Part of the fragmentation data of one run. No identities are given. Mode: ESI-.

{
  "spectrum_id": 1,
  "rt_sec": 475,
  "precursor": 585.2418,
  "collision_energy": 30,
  "ms2": [[281.249, 100], [449.268, 42]]
}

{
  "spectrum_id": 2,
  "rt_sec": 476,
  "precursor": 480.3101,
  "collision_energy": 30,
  "ms2": [[152.996, 55], [171.007, 78], [406.279, 21], [434.349, 15], [480.315, 100]]
}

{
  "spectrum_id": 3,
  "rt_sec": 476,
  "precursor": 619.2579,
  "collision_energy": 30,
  "ms2": [[423.249, 10], [459.184, 17], [518.198, 100], [532.214, 19], [533.222, 80], [619.255, 19]]
}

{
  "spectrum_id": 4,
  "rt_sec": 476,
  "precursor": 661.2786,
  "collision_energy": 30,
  "ms2": [[152.994, 100], [171.006, 82], [661.275, 59]]
}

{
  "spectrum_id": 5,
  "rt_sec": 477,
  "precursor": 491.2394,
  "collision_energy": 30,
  "ms2": [[167.011, 8], [255.234, 100]]
}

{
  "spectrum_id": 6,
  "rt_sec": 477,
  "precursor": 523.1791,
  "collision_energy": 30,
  "ms2": [[193.907, 100]]
}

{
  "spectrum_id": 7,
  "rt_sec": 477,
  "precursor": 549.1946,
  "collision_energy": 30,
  "ms2": [[135.927, 32], [164.904, 72], [178.886, 51], [193.909, 100], [194.916, 90], [210.908, 50], [249.936, 30], [252.922, 35], [255.233, 44], [549.196, 70]]
}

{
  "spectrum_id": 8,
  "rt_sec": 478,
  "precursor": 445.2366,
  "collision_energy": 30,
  "ms2": [[148.660, 7], [277.217, 100]]
}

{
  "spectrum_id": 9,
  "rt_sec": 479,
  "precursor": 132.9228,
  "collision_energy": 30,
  "ms2": [[100.935, 100]]
}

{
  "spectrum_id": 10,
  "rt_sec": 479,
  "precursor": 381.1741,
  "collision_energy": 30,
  "ms2": [[100.931, 18], [116.928, 100]]
}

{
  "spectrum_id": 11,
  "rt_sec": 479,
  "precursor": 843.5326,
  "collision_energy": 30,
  "ms2": [[843.534, 100]]
}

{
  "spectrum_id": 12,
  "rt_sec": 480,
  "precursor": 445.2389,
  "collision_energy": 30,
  "ms2": [[277.218, 100]]
}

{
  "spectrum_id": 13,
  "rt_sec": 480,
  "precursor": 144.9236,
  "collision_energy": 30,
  "ms2": [[100.933, 100]]
}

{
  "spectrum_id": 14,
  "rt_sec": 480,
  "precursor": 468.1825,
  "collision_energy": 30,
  "ms2": [[251.813, 35], [379.192, 100]]
}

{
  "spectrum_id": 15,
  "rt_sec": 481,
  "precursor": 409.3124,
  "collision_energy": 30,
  "ms2": [[335.241, 5], [409.312, 100]]
}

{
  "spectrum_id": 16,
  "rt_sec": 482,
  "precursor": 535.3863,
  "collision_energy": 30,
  "ms2": [[469.905, 26], [489.382, 100]]
}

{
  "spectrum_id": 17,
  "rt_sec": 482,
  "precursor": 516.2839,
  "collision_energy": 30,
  "ms2": [[347.259, 19], [348.263, 100]]
}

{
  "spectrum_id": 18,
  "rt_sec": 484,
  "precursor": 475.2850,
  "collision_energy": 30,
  "ms2": [[307.265, 100]]
}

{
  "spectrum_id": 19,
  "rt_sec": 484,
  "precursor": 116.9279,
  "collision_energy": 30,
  "ms2": [[100.696, 30], [100.926, 100]]
}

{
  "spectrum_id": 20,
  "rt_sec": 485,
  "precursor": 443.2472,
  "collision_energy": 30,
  "ms2": [[159.081, 9], [359.155, 100], [427.215, 31]]
}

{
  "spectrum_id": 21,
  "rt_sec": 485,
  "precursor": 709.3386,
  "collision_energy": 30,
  "ms2": [[192.045, 2], [193.051, 8], [277.217, 5], [278.222, 3], [279.233, 100], [280.237, 5], [281.241, 3], [347.258, 2], [349.274, 11], [447.254, 6], [517.293, 5], [541.322, 2]]
}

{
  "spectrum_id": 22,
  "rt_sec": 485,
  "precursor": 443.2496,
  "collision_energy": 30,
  "ms2": [[359.154, 100], [427.218, 47]]
}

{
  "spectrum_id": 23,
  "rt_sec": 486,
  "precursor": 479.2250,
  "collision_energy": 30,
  "ms2": [[359.153, 100]]
}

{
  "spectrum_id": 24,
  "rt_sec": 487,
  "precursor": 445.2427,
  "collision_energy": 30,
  "ms2": [[277.219, 100], [361.155, 59], [429.215, 24]]
}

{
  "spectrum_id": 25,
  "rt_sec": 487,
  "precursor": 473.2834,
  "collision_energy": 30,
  "ms2": [[258.992, 1], [473.284, 100]]
}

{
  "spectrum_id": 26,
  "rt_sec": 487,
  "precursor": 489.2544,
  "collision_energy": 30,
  "ms2": [[311.521, 2], [359.154, 100], [359.243, 3], [427.217, 69]]
}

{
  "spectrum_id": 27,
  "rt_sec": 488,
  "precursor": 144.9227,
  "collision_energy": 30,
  "ms2": [[100.933, 100]]
}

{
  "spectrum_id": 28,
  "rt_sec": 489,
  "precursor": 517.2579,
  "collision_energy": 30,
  "ms2": [[173.577, 3], [281.249, 100], [349.269, 17], [449.266, 4]]
}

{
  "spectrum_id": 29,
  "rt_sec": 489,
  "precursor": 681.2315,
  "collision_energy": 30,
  "ms2": [[277.216, 70], [445.236, 59], [537.232, 81], [581.217, 89], [603.201, 100]]
}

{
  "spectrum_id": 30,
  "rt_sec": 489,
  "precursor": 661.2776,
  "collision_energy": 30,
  "ms2": [[144.771, 13], [152.996, 68], [171.006, 100]]
}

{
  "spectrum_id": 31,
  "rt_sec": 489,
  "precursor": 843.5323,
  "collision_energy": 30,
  "ms2": [[843.531, 100]]
}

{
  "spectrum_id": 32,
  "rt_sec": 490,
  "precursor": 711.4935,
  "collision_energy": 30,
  "ms2": [[279.234, 92], [280.235, 25], [281.247, 100]]
}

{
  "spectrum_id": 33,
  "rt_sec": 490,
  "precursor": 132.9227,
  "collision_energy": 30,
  "ms2": [[100.933, 100]]
}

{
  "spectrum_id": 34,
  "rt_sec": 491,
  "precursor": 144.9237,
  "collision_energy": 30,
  "ms2": [[100.933, 100]]
}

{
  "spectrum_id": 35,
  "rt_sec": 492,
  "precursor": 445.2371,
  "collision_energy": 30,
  "ms2": [[277.218, 100]]
}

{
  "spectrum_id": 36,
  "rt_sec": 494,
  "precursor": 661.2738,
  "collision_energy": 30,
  "ms2": [[152.998, 44], [171.006, 100], [433.236, 48]]
}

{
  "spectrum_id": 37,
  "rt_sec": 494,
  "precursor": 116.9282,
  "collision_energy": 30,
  "ms2": [[106.232, 100]]
}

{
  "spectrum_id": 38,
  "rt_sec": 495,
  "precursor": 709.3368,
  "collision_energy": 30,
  "ms2": [[192.044, 4], [193.050, 13], [277.217, 6], [278.222, 5], [279.233, 100], [280.233, 2], [281.246, 5], [347.259, 8], [349.275, 22], [429.243, 3], [447.249, 4], [515.282, 6], [517.297, 16], [541.320, 3], [709.334, 4]]
}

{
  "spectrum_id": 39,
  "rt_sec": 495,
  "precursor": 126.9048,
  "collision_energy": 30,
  "ms2": [[126.904, 100]]
}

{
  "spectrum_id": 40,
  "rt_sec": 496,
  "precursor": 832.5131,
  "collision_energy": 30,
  "ms2": [[832.505, 100]]
}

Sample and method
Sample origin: Ipomoea batatas
Acquired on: Shimadzu LCMS-9030
Strain: Atacama
Material: leaves
Method: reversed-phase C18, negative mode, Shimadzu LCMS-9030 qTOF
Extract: 80% methanol
Sample: chromatography: Reversed phase; Shim pack Velox C18 (100 x 2.1 mm, 2.7 um); number: 4
Study: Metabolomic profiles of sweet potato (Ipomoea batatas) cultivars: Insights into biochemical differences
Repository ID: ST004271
